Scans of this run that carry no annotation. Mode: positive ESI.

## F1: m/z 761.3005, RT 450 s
mass: 299.1382,475.1703,129.1005,300.1398,120.0802,159.0906,476.1692,167.1159,201.1267,301.1486,121.0843,197.1282,185.0578,169.0579
Abundance: 100,36,21,16,11,7,6,6,5,5,5,5,4,4

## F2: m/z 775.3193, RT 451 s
mass: 313.1523,129.1015,136.0765,159.0908,314.1519,299.1372,120.0794,110.0710,160.0957,475.1690,186.1231,187.1413,201.1227,143.1198
Abundance: 100,56,35,31,24,21,21,14,12,12,11,11,10,9

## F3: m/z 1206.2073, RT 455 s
mass: 120.0804,129.1020,229.1155,136.0728,159.0890,174.0558,204.0855,388.1495,366.1349,456.2097,360.1559,138.0539,289.0831,502.2319
Abundance: 100,97,54,46,42,42,42,41,40,40,39,37,33,33

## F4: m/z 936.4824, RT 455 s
mass: 120.0809,129.1020,136.0762,159.0913,244.0907,213.0839,240.1354,173.1253,200.1003,312.1689,201.1199,243.1353,157.1339,213.1553
Abundance: 100,70,63,55,52,41,41,37,33,32,31,31,29,27

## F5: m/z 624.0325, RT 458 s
mass: 622.0292,540.0056,477.9876,558.0159,475.9931,455.9870,393.9704,624.0333
Abundance: 100,11,4,3,3,2,2,2

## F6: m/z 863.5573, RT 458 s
mass: 129.1019,120.0806,136.0755,110.0705,159.0884,186.1264,245.0796,185.1261,240.1337,200.1056,201.1245,227.1045,216.1371,299.1621
Abundance: 100,74,48,39,31,30,30,27,24,24,22,21,20,20

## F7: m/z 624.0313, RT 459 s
mass: 622.0288,540.0051,477.9886,558.0151,475.9925,393.9696,455.9862,413.9740,624.0333
Abundance: 100,11,4,4,3,3,3,2,2

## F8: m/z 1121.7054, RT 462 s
mass: 120.0784,129.1016,136.0743,326.1666,183.1488,204.1331,244.0913,315.1312,211.1455,388.2560,197.1304,185.1275,187.1054,159.0925
Abundance: 100,87,60,58,54,52,49,44,39,37,37,36,36,36

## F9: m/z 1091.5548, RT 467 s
mass: 120.0805,200.1033,129.1008,138.0543,213.0842,652.3386,1013.5000,204.0858,824.0058,187.0690,101.0691,167.1329,709.3752,369.1741
Abundance: 100,97,96,74,64,63,63,53,45,44,41,41,41,40

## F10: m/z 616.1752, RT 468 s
mass: 616.1749,557.1603,558.1646,614.1813,498.1506,559.1653,555.1660,437.4785,201.1213,499.1479,189.0851,203.0100,107.0868,182.0828
Abundance: 100,32,17,11,6,5,4,3,3,3,3,2,2,2

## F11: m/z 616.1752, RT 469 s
mass: 616.1746,557.1640,558.1627,614.1770,559.1619,558.0094,437.1970,201.1225,498.1483,308.8480,120.0803,189.0809,555.1775,135.0623
Abundance: 100,39,14,11,6,4,3,3,3,2,2,2,2,2

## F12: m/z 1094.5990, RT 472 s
mass: 242.1492,216.0961,234.1083,217.0810,120.0811,136.0728,366.1378,575.3022,138.0554,243.1326,129.1004,168.0631,201.1223,204.0873
Abundance: 100,87,84,84,78,73,68,60,57,54,49,47,45,44

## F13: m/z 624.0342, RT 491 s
mass: 622.0291,540.0049,477.9876,558.0144,475.9927,393.9690,455.9862,624.0315,415.9709,331.9530
Abundance: 100,11,5,4,4,3,3,2,2,2

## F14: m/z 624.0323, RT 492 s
mass: 622.0289,540.0043,477.9878,558.0160,475.9937,455.9867,393.9696,415.9708,624.0323
Abundance: 100,11,4,4,3,3,2,2,2

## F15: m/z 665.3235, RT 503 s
mass: 622.0226,231.0425,122.0278,358.2391,298.0517,177.0315,308.2539,112.0383,211.0234,360.2508,623.0355,536.2845,130.0475,309.2602
Abundance: 100,27,23,19,17,14,13,13,12,12,12,12,11,11

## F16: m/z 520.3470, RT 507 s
mass: 184.0763,104.1083,520.3455,125.0015,185.0784,502.3338,337.2765,258.1123,166.0638
Abundance: 100,24,18,9,7,5,3,3,2

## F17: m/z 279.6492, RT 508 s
mass: 184.0741,136.9321,104.1081,112.9920,162.9477,198.9695,180.9579,125.0000,118.9223,154.9429,163.0164,181.0240,192.9618,216.9814
Abundance: 100,70,69,51,47,42,41,29,24,20,20,20,19,19

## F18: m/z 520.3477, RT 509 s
mass: 184.0763,104.1085,520.3452,125.0010,185.0781,502.3341,337.2762,258.1121,166.0640
Abundance: 100,22,19,8,7,4,3,3,2

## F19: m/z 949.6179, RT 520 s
mass: 496.3364,497.3397,184.0718,104.1059,478.3258,498.3408
Abundance: 100,22,20,8,5,4

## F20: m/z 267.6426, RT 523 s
mass: 162.9438,136.9307,118.9181,184.0737,112.9872,98.9824,154.9376,104.1056,180.9542,124.9990,210.9641,240.0282,228.9737,198.9647
Abundance: 100,75,72,71,59,58,55,53,53,41,37,32,31,30

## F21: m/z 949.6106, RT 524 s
mass: 496.3327,497.3350,184.0704,104.1058,478.3241,498.3374,136.0726,479.3237,518.3170,313.2711,187.0710,129.1010,201.1209,105.1087
Abundance: 100,26,24,14,5,4,3,3,3,3,2,2,2,2

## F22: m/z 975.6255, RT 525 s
mass: 496.3322,184.0699,497.3348,104.1051,518.3154,339.2820,519.3187,478.3227,498.3375,129.1004,459.2377,159.0874,313.2652,185.0727
Abundance: 100,36,29,17,11,11,7,6,6,5,5,4,3,3

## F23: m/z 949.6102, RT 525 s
mass: 496.3314,497.3361,184.0701,104.1057,120.0784,498.3326,185.0749,518.3149,313.2671,129.1008,201.1179,159.0870,498.3753,188.0752
Abundance: 100,19,14,10,7,6,6,5,5,4,4,3,3,3

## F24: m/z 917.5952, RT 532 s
mass: 480.3070,339.2875,438.2968,462.2971,340.2910,481.3106,439.2990,266.2842,420.2849,308.2926,419.2559,284.2967,463.2988,482.3105
Abundance: 100,97,58,27,21,21,18,14,9,8,8,8,8,6

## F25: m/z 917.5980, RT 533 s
mass: 339.2884,480.3074,438.2976,340.2932,462.2960,439.3008,481.3085,266.2840,463.2994,419.2545,308.2956,129.1018,284.2927,120.0801
Abundance: 100,87,54,28,22,21,21,16,13,11,10,9,8,8

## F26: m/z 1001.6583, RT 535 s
mass: 522.3557,523.3593,184.0727,104.1071,480.3439,524.3620,504.3467,481.3494
Abundance: 100,28,23,13,10,4,4,3

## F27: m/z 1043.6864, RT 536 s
mass: 522.3472,523.3500,184.0703,104.1052,1043.6882,504.3356,524.3520,185.0726,536.3612
Abundance: 100,28,28,13,11,5,5,2,2

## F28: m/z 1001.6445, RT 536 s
mass: 522.3458,523.3490,184.0706,104.1052,480.3336,504.3359,524.3533,481.3397,525.3586,544.3231,124.9969
Abundance: 100,29,25,16,11,6,4,3,3,2,2

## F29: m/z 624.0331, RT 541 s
mass: 622.0292,540.0046,477.9887,558.0154,393.9694,475.9924,455.9875,415.9724,413.9755,624.0303
Abundance: 100,12,5,4,3,3,2,2,2,2

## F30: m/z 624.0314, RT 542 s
mass: 622.0286,540.0056,477.9877,393.9689,558.0151,475.9929,455.9859,624.0302,415.9722
Abundance: 100,12,5,4,3,3,3,2,2

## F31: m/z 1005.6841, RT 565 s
mass: 524.3693,525.3734,184.0726,104.1067,526.3763,506.3596,341.3025
Abundance: 100,31,22,10,6,5,3

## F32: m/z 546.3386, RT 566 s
mass: 487.2665,488.2690,146.9777,104.1038,341.2951,546.3362,489.2722,342.2998,443.2407,184.0666,105.1069,207.9923
Abundance: 100,32,26,25,24,19,5,5,3,2,2,2

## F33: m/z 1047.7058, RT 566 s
mass: 524.3568,525.3597,184.0682,104.1037,1047.7051,526.3610,506.3466,185.0707
Abundance: 100,27,24,13,11,5,4,2

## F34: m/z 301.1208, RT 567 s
mass: 136.9216,184.0610,162.9322,210.9495,136.9966,172.9405,104.0976,112.9843,180.9463,162.9984,118.9114,301.1206,192.9454,216.9652
Abundance: 100,66,52,39,37,27,26,24,23,23,22,21,19,18

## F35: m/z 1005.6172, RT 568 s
mass: 524.3338,525.3379,184.0599,104.0997,526.3409,482.2860,129.0928,136.0652,524.4126,197.1151,506.3252,159.1004,507.3177,173.1162
Abundance: 100,33,32,10,9,6,6,5,4,4,4,4,4,3

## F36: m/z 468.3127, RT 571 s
mass: 294.2930,466.2937,295.2980,154.9990,134.9750,173.0071,312.3029,337.2523,142.0139,448.2801,448.3084,338.2521,112.0414,313.3055
Abundance: 100,24,21,20,20,19,18,18,16,13,11,11,10,10

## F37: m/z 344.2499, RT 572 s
mass: 240.2599,298.2452,344.2497,241.2641,299.2464,327.2203,116.0486,255.2055,301.1332,264.2605,95.0829,250.2424,252.2567,205.1559
Abundance: 100,67,53,24,20,14,12,12,11,9,8,8,8,7

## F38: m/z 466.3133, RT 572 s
mass: 294.3053,312.3162,295.3098,155.0032,464.2906,463.2874,466.3125,313.3181,337.2669,392.2799,294.3521,448.3078,393.2810,98.9776
Abundance: 100,42,26,14,13,13,10,8,6,5,5,5,4,4

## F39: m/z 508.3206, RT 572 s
mass: 367.3079,339.2777,155.0043,508.3178,368.3096,98.9808,340.2838,173.0155,462.2491,336.3188,184.0681,194.9977,337.2654,147.1130
Abundance: 100,94,41,39,38,21,18,15,15,14,13,13,13,12

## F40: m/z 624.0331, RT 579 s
mass: 622.0284,540.0049,477.9879,558.0154,475.9916,393.9692,624.0327,455.9851
Abundance: 100,12,5,3,3,3,3,2

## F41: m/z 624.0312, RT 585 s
mass: 622.0290,540.0052,477.9880,558.0161,475.9929,393.9693,455.9866,413.9750,541.0075,331.9529
Abundance: 100,12,5,4,4,3,2,2,2,2

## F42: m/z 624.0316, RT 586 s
mass: 622.0287,540.0048,477.9879,558.0144,393.9683,475.9931,455.9857,413.9740,624.0311,331.9534,415.9702
Abundance: 100,12,5,5,4,3,3,2,2,2,2

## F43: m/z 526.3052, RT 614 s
mass: 341.2989,342.2999,184.0705,173.0177,155.0057,354.2928,104.1051,343.3043,355.3020,267.2612,403.2248,421.2691,106.0489,339.2825
Abundance: 100,21,19,12,12,10,7,5,5,5,4,4,4,4

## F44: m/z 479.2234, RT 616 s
mass: 479.2248,360.1695,339.2856,175.0320,233.1332,162.9663,180.9972,331.1796,134.9548,169.0238,261.2582,135.9658,205.9214,163.1135
Abundance: 100,17,16,16,15,15,15,15,15,15,14,14,14,13

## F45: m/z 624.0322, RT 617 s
mass: 622.0287,540.0055,477.9878,393.9699,475.9927,558.0155,624.0311,455.9868,413.9749
Abundance: 100,12,5,4,4,4,2,2,2

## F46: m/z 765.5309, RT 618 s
mass: 765.5325,129.1024,184.0733,635.4046,483.2172,608.4149,159.0890,169.0242,187.0730,239.1156,421.3401,120.0841,672.2969,250.1141
Abundance: 100,42,38,16,14,14,14,13,13,12,12,12,12,12

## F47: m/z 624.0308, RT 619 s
mass: 622.0294,540.0054,477.9883,558.0151,393.9687,475.9924,455.9872,413.9737,624.0339,415.9701
Abundance: 100,13,6,4,4,3,2,2,2,2

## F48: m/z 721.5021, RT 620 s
mass: 721.5047,137.0771,491.2369,248.8707,220.1017,661.5885,231.1090,190.9810,462.6676,318.9084,421.1788,129.1068,619.4025,224.9783
Abundance: 100,7,7,6,6,6,6,6,6,5,5,5,5,5

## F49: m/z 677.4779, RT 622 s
mass: 677.4791,184.0713,160.9919,385.1183,102.0561,181.0545,185.1613,300.1280,352.9659,675.5998,322.2747,580.7458,75.9602,178.0337
Abundance: 100,11,6,6,5,5,5,5,5,5,5,5,5,5

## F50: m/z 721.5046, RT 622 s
mass: 721.5040,184.0755,560.9094,129.1001,213.0754,298.1477,193.0137,466.9792,494.3001,491.2350,102.0627,229.0318,232.0166,310.1941
Abundance: 100,15,9,8,8,8,7,7,7,7,7,7,7,7

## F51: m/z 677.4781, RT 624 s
mass: 677.4781,458.2491,331.1788,153.0297,321.2380,177.1172,518.7923,363.2855,142.0838,227.1735,351.1199,55.0208,284.0607,151.0884
Abundance: 100,12,11,11,11,10,10,9,9,9,9,9,9,9

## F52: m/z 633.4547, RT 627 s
mass: 633.4502,495.2371,187.0539,392.0377,340.1553,117.0715,415.9226,526.7999,228.0369,351.2499,286.1312,166.0678,169.0252,244.1643
Abundance: 100,10,8,7,7,7,7,7,7,7,7,6,6,6

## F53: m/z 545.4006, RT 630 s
mass: 545.4011,461.2657,386.8325,240.9583,370.8508,169.0293,469.7623,261.9201,443.2045,120.0824,305.0794,250.9412,267.1113,301.1377
Abundance: 100,4,4,4,4,4,3,3,3,3,3,3,3,3

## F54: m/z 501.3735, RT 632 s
mass: 501.3757,279.1107,124.0884,151.0053,163.0083,256.9824,297.8561,331.1137,499.3511,373.1821,197.0053,245.1875,142.9737,423.3624
Abundance: 100,4,3,3,3,3,3,3,3,3,3,3,3,3

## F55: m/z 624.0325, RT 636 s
mass: 622.0289,540.0052,477.9878,558.0144,393.9696,475.9923,413.9753,455.9868,415.9720,624.0353
Abundance: 100,13,5,5,4,3,3,2,2,2

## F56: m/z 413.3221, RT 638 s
mass: 413.3216,112.9978,229.0347,143.0901,129.0301,115.0066,309.1551,254.9057,371.2299,107.9832,380.8625,169.0294,220.0564,329.7585
Abundance: 100,10,7,7,6,6,6,6,5,5,5,5,5,5

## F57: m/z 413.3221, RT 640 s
mass: 413.3206,112.9982,93.0719,371.1495,174.1089,239.1033,217.0397,408.8065,246.9616,97.9692,155.0204,204.0278,182.0610,242.9205
Abundance: 100,16,9,9,8,7,7,6,6,6,6,6,6,6

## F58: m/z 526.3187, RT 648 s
mass: 341.3065,342.3106,184.0743,173.0255,267.2665,270.1590,354.3051,98.9816,343.3109,121.0683,157.0136,255.1383,115.0088,342.3519
Abundance: 100,25,25,15,14,8,8,7,6,6,6,6,5,5

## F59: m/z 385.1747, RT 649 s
mass: 189.0062,170.9975,179.0162,167.0012,150.9859,155.0024,176.9978,168.9829,199.0081,203.0162,169.0189,164.9995,205.0201,142.9815
Abundance: 100,93,92,90,83,79,79,76,69,69,69,65,62,59

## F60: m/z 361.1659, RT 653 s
mass: 185.0096,140.9848,155.0001,223.0246,151.0039,167.0006,164.9951,169.0144,174.9883,130.9989,170.9971,211.0245,139.0035,199.0016
Abundance: 100,80,70,56,55,55,53,49,48,46,43,42,40,39

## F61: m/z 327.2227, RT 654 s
mass: 119.0829,147.1142,161.1276,145.0979,133.0982,131.0820,173.1297,157.0965,117.0676,187.1428,159.1141,215.1735,129.0668,105.0679
Abundance: 100,74,66,65,65,63,62,59,58,57,53,46,46,44

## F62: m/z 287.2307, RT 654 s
mass: 105.0674,131.0825,145.0962,157.0959,129.0660,185.1247,171.1115,143.0834,117.0668,243.2047,287.2280,161.1299,142.0729,173.1295
Abundance: 100,69,45,45,34,29,27,26,26,23,22,21,18,18

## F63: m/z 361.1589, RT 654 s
mass: 154.9959,185.0055,166.9962,140.9824,174.9866,157.0121,223.0211,189.0018,186.9961,164.9910,170.9924,150.9778,211.0217,142.9772
Abundance: 100,87,83,68,64,58,58,57,47,47,45,45,44,42

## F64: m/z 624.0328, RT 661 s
mass: 622.0289,540.0049,477.9891,558.0149,393.9688,475.9925,455.9865,413.9747,624.0330
Abundance: 100,12,5,5,4,3,3,2,2

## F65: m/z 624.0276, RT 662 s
mass: 622.0247,540.0007,477.9843,558.0107,475.9896,393.9674,415.9690,455.9841
Abundance: 100,11,5,4,3,3,2,2

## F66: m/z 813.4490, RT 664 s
mass: 184.0716,509.2116,242.9540,361.1622,211.0247,341.3001,328.9962,358.1552,249.0381,511.2110,359.1583,324.9918,451.1918,497.2520
Abundance: 100,84,78,57,47,38,37,35,34,32,31,30,29,29

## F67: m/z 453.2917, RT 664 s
mass: 169.0245,341.3018,112.9984,342.3059,339.2862,187.0337,170.0276,343.3117,285.2742,267.2650,137.1311,286.2813,340.2875,139.0151
Abundance: 100,91,66,25,11,9,5,5,4,3,3,2,2,2

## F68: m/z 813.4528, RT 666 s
mass: 184.0713,361.1649,509.2150,511.2115,527.2256,242.9535,258.9652,363.1583,324.9995,341.3019,358.1610,359.1624,262.9642,507.2153
Abundance: 100,71,69,62,61,58,53,50,47,47,39,39,38,36

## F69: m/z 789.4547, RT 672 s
mass: 184.0726,341.3020,509.2149,242.9535,337.1642,335.1611,120.0799,222.9479,212.9825,475.2857,181.0941,185.0764,260.9663,605.5445
Abundance: 100,17,14,12,10,10,9,9,8,8,8,8,8,8

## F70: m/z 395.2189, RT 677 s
mass: 170.9934,174.9898,173.0089,189.0036,185.0090,158.9940,199.0014,116.9735,172.9879,160.9903,331.1771,199.0256,187.0063,141.9581
Abundance: 100,84,68,64,53,50,39,37,36,35,33,33,33,32

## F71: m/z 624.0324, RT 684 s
mass: 622.0289,540.0050,477.9884,558.0146,393.9691,624.0309,455.9854,413.9762,475.9926
Abundance: 100,11,5,4,3,3,2,2,2

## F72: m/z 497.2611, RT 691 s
mass: 497.2598,465.2351,156.9629,463.2210,495.2440,466.2394,142.9345,212.9892,184.0736,441.2082,124.9357,169.0247,327.2329,464.2239
Abundance: 100,79,56,32,31,20,15,14,14,14,12,11,11,11

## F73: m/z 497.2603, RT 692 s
mass: 497.2613,156.9639,465.2329,184.0733,124.9378,495.2468,466.2311,214.9333,415.3350,355.0263,388.9660,443.2632,308.9837,224.0294
Abundance: 100,73,61,61,29,19,17,15,14,13,13,13,13,12

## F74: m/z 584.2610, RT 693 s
mass: 299.1381,300.1415,286.1301,285.1162,584.2579,269.1050,287.1323,227.1172,225.1022,240.1248,271.1076,301.1461,271.1404,298.1278
Abundance: 100,20,18,3,3,2,2,2,2,2,2,2,2,2

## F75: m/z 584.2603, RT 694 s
mass: 299.1381,286.1311,300.1417,297.1230,271.1070,584.2559,269.1055,227.1201,558.0136,287.1347,211.0841,284.1168,271.1408,257.1246
Abundance: 100,24,21,6,5,5,4,4,3,3,3,3,3,2

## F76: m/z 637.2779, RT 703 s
mass: 581.2159,582.2219,337.0085,525.1553,393.0674,637.2773,394.0710,469.0977,583.2257,147.1092,239.0362,526.1594,189.1541,449.1287
Abundance: 100,43,42,38,37,34,16,15,15,13,12,10,7,5

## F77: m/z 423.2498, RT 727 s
mass: 170.9953,174.9886,158.9954,173.0096,189.0056,184.9847,359.2091,185.0101,176.9870,160.9905,190.9991,199.0247,198.9990,156.9786
Abundance: 100,98,94,72,69,66,57,52,52,46,44,42,41,41

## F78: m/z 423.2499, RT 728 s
mass: 189.0042,173.0097,158.9948,174.9907,185.0084,170.9943,184.9848,341.1973,198.9990,160.9886,190.9982,199.0271,203.0226,126.9682
Abundance: 100,98,98,93,78,74,68,55,52,51,50,49,48,44

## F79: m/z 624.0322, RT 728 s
mass: 622.0284,540.0051,477.9894,558.0148,475.9920,393.9701,455.9855,415.9701,541.0056
Abundance: 100,12,6,4,4,3,3,2,2

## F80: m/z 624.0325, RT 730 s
mass: 622.0284,540.0049,558.0153,477.9868,393.9696,624.0311,475.9928,455.9856,415.9717,413.9755
Abundance: 100,13,5,5,5,3,3,2,2,2

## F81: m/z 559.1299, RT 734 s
mass: 559.1292,225.0634,223.0588,478.2926,557.2905,557.4458,220.9255,304.8436,347.6905,253.1191,359.0618,242.1097,355.0854,443.1298
Abundance: 100,16,16,15,14,13,12,12,11,10,10,10,10,10

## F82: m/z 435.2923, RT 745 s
mass: 169.0270,113.0016,111.1204,139.0179,151.0152,137.0015,207.0721,113.9460,151.1031,433.3167,386.7454,280.0560,131.0096,170.0321
Abundance: 100,56,10,10,10,7,7,6,6,6,6,6,6,6

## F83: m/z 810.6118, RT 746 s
mass: 184.0757,208.0019,185.0803,749.5239,810.6058,609.9855,808.6162,92.1038,569.0739,241.1743,357.9036,491.0303,374.8875,227.1713
Abundance: 100,11,10,9,6,5,4,4,4,4,4,4,3,3

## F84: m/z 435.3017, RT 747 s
mass: 169.0309,113.0036,331.1849,185.0190,151.0106,187.0117,325.2304,260.0084,273.1090,313.1774,182.0326,155.9827,141.9798,227.1185
Abundance: 100,69,15,12,10,8,7,7,7,7,7,6,6,6

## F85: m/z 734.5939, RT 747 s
mass: 184.0797,554.5312,185.0823,572.5441,573.5449,282.2863,734.5994,186.0833,125.0008,265.2549,555.5327,300.3042,496.3569,181.8476
Abundance: 100,13,10,7,6,5,5,4,4,4,3,3,3,2

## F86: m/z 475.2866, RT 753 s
mass: 475.2821,251.0500,363.1781,341.3083,307.1114,209.0193,134.9816,295.1046,343.3128,312.2214,189.0135,132.1049,295.2720,150.9779
Abundance: 100,51,47,38,37,24,15,14,14,13,12,11,11,11

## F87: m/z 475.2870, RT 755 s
mass: 475.2815,307.1133,363.1738,251.0477,341.3122,381.3019,209.0175,139.0363,134.9825,309.1211,363.2512,339.2957,364.1736,279.9122
Abundance: 100,41,41,39,30,25,23,20,19,18,17,13,13,13

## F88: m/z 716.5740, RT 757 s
mass: 264.2718,184.0740,282.2830,536.5099,518.5009,265.2747,252.2726,506.4976,519.5030,538.5234,537.5161,272.2563,556.5401,521.5150
Abundance: 100,44,31,29,25,24,19,13,11,10,9,9,9,8

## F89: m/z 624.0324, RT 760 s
mass: 622.0287,540.0051,477.9891,558.0146,475.9940,393.9692,455.9848,624.0336,415.9705,351.9589
Abundance: 100,13,6,5,4,3,3,3,2,2

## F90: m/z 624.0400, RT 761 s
mass: 622.0352,540.0096,558.0200,477.9922,393.9730,475.9971,455.9899,624.0387,415.9765,413.9799,331.9565
Abundance: 100,14,6,5,5,4,3,3,3,3,3

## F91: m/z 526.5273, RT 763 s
mass: 282.2836,300.2957,270.2821,283.2841,526.5262,252.2708,271.2854,235.2448,254.2883,301.2959,184.0792,284.2952,264.2839,266.2857
Abundance: 100,61,50,37,34,24,21,15,13,12,12,12,11,11

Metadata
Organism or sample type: Homo sapiens
Acquired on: maXis
Method: aqueous extract, maXis
Material: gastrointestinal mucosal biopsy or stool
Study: Human dataset
Keywords: Human, Gastrointestinal tract
